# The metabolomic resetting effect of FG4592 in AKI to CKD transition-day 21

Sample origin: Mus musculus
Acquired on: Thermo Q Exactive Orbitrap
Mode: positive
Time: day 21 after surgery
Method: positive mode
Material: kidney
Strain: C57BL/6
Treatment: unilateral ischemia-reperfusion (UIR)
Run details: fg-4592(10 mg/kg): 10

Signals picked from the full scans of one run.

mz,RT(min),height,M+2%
166.1,7.85,5.8e5,-
143.0,7.85,5.6e5,-
100.1,7.85,2.5e5,-
110.5,7.85,2.4e5,-
237.2,7.85,2.4e5,-
245.1,7.85,2.1e5,-
194.1,7.88,8.0e5,-
224.1,7.88,6.8e5,-
350.2,7.88,4.7e5,-
699.4,7.88,3.2e5,-
375.1,7.88,3.1e5,-
350.7,7.88,2.4e5,-
436.3,7.88,1.6e5,-
139.0,7.91,4.9e5,-
134.1,7.91,2.8e5,-
169.1,7.91,1.9e5,-
170.1,7.91,1.5e5,-
123.1,7.93,1.2e6,-
128.1,7.93,7.3e5,-
129.1,7.93,4.0e5,-
222.1,7.93,2.0e5,-
154.0,7.93,2.0e5,-
416.2,7.96,2.4e6,-
226.1,7.96,1.6e6,-
199.2,7.96,5.2e5,-
107.1,7.96,5.1e5,-
177.1,7.96,3.8e5,-
138.1,7.96,3.7e5,-
252.1,7.96,2.1e5,-
104.1,7.98,1.2e6,-
123.1,7.98,1.1e6,-
497.1,7.98,8.3e5,-
99.5,7.98,3.0e5,-
141.1,7.98,2.7e5,-
100.1,7.98,2.1e5,-
186.1,7.98,1.7e5,-
301.1,8.01,1.1e6,-
130.1,8.01,4.5e5,-
114.1,8.01,4.0e5,-
110.5,8.01,2.8e5,-
172.2,8.01,2.1e5,-
155.1,8.01,2.0e5,-
125.1,8.01,1.9e5,-
90.5,8.04,4.0e5,-
137.1,8.04,1.9e5,-
164.1,8.04,1.8e5,-
116.1,8.06,1.2e6,-
113.0,8.06,1.2e6,-
128.1,8.06,8.7e5,-
235.2,8.06,6.6e5,-
128.1,8.06,3.2e5,-
187.1,8.06,3.0e5,-
237.2,8.06,2.6e5,-
168.1,8.06,1.8e5,-
258.1,8.09,9.3e5,-
193.0,8.09,4.6e5,-
171.1,8.09,3.9e5,-
101.1,8.09,3.1e5,-
152.1,8.09,2.4e5,-
169.1,8.09,2.2e5,-
182.1,8.09,1.8e5,-
205.1,8.11,2.0e6,-
102.1,8.11,1.8e6,-
113.0,8.11,1.3e6,-
200.0,8.11,1.2e6,-
123.1,8.11,1.1e6,20
151.1,8.11,4.2e5,-
183.1,8.11,2.0e5,-
111.1,8.14,2.1e6,-
224.1,8.14,9.5e5,-
156.1,8.14,2.9e5,-
191.1,8.14,2.2e5,-
225.1,8.14,2.2e5,-
170.1,8.14,1.6e5,-
520.3,8.16,1.8e6,-
113.0,8.16,1.3e6,-
123.1,8.16,1.1e6,19
144.1,8.16,8.7e5,-
166.1,8.16,7.9e5,20
199.2,8.16,4.9e5,-
144.1,8.16,4.9e5,-
151.1,8.16,4.6e5,-
129.1,8.16,3.5e5,-
84.1,8.16,3.5e5,-
141.1,8.16,3.2e5,-
164.1,8.16,2.0e5,-
137.1,8.16,1.9e5,-
123.1,8.19,1.2e6,19
128.1,8.19,8.5e5,-
139.0,8.19,5.5e5,-
211.1,8.19,2.8e5,-
259.2,8.19,1.6e5,-
172.1,8.21,8.9e5,-
107.1,8.21,5.1e5,-
151.1,8.21,4.6e5,-
84.1,8.21,2.7e5,-
137.1,8.21,2.0e5,-
100.1,8.21,1.8e5,-
170.1,8.24,1.5e6,-
172.1,8.24,9.7e5,28
188.1,8.24,8.3e5,-
210.1,8.24,7.3e5,-
142.1,8.24,5.1e5,-
133.1,8.24,1.9e5,-
169.1,8.24,1.8e5,-
200.0,8.26,1.0e6,-
199.2,8.26,5.0e5,-
187.1,8.26,2.7e5,-
154.0,8.26,2.2e5,-
170.1,8.26,1.9e5,-
171.1,8.29,2.0e6,-
332.9,8.29,1.2e6,-
123.1,8.29,1.1e6,-
130.1,8.29,5.0e5,-
129.1,8.29,3.7e5,-
123.0,8.29,3.2e5,-
237.2,8.29,2.9e5,-
217.1,8.29,2.7e5,-
167.1,8.29,2.1e5,-
99.1,8.29,1.9e5,-
102.1,8.32,1.6e6,-
113.0,8.32,1.4e6,-
146.1,8.32,4.1e5,-
144.1,8.32,3.9e5,-
138.1,8.32,3.6e5,-
110.5,8.32,3.1e5,-
112.0,8.32,3.0e5,-
192.1,8.32,2.1e5,-
133.1,8.32,1.9e5,-
119.1,8.34,2.6e5,-
281.2,8.37,4.8e5,-
151.1,8.37,4.0e5,-
178.1,8.37,2.8e5,-
222.1,8.37,1.8e5,-
176.1,8.37,1.7e5,-
205.1,8.39,2.0e6,-
123.1,8.39,1.2e6,-
144.1,8.39,4.4e5,-
90.5,8.39,4.3e5,-
88.1,8.39,4.2e5,-
211.1,8.39,4.0e5,-
187.1,8.39,2.9e5,-
125.1,8.39,1.8e5,-
194.1,8.42,8.5e5,-
123.0,8.42,3.4e5,-
171.1,8.42,3.4e5,-
110.5,8.42,2.6e5,-
100.1,8.42,2.5e5,-
302.1,8.42,2.3e5,-
117.1,8.42,1.9e5,-
144.1,8.45,9.2e5,-
136.1,8.45,7.2e5,-
132.1,8.45,3.2e5,-
141.1,8.45,2.9e5,-
110.1,8.45,2.2e5,-
143.1,8.45,2.1e5,-
123.1,8.47,1.2e6,-
104.1,8.47,1.1e6,-
291.5,8.47,2.0e5,-
608.4,8.50,9.6e5,-
224.1,8.50,6.8e5,-
151.1,8.50,4.8e5,-
128.1,8.50,3.9e5,-
187.1,8.50,2.9e5,-
119.1,8.50,2.3e5,-
168.1,8.50,1.7e5,-
111.1,8.52,4.5e5,-
88.1,8.52,4.1e5,-
105.0,8.52,4.1e5,-
216.1,8.52,2.8e5,-
216.0,8.52,2.3e5,-
154.0,8.52,1.8e5,-
167.1,8.52,1.6e5,-
137.0,8.55,2.7e6,-
357.2,8.55,2.5e6,-
113.0,8.55,1.3e6,-
102.0,8.55,1.3e6,-
713.4,8.55,1.2e6,-
357.7,8.55,1.0e6,-
139.0,8.55,6.1e5,-
120.1,8.55,4.9e5,-
270.2,8.55,2.0e5,-
112.1,8.55,1.8e5,-
171.1,8.57,2.1e6,-
136.1,8.57,7.3e5,-
128.1,8.57,3.2e5,-
204.1,8.57,3.2e5,-
192.1,8.57,2.2e5,-
195.1,8.57,1.8e5,-
213.2,8.57,1.6e5,-
200.0,8.60,1.1e6,-
212.1,8.60,1.7e5,-
205.1,8.62,1.7e6,5
144.1,8.62,8.5e5,-
128.1,8.62,8.1e5,-
144.1,8.62,4.1e5,-
138.1,8.62,3.9e5,-
125.1,8.62,2.0e5,-
238.1,8.65,1.7e6,-
171.1,8.65,1.7e6,-
